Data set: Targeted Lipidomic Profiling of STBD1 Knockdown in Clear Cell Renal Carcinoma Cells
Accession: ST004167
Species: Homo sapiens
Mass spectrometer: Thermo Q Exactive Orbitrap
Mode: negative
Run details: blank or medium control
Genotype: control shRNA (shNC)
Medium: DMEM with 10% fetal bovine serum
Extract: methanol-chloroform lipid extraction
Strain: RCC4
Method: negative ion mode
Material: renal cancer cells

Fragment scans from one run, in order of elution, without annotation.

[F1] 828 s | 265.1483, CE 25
265.1479:100 219.8451:10 220.8180:7 206.8337:7 242.0647:6

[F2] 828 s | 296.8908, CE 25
92.9267:100 102.9551:53 170.0591:13

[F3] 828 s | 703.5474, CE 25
580.9590:100 102.0262:48 627.2607:38 104.0755:35

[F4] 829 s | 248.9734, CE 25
248.9731:100 112.9844:2

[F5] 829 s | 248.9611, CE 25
112.9844:100

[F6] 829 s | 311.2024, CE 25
311.1996:100 174.9553:81 149.0963:20 155.8219:6 200.9431:5 91.1179:5

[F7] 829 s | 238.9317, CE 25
102.9556:100 112.9840:14 195.1387:7 232.2863:5 213.2504:5 167.1260:4

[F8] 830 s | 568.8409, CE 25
228.9015:100 92.9262:86 102.9554:73 448.9907:37

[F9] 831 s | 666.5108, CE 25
241.2169:100 152.9948:60 377.2098:50 288.2923:35 78.9570:26 666.5140:24 395.2200:20 242.9430:19 332.1824:16 291.9548:14

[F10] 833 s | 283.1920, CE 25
283.1929:100 265.1805:51 196.8978:38

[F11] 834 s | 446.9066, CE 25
174.9553:100 242.9433:39 97.4795:14 396.4258:12 106.5815:8 114.4564:8 233.4978:8 221.7038:8 110.4247:8

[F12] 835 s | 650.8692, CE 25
242.9427:100 174.9552:71 310.9318:41 230.2698:31 365.7211:24 578.7179:18
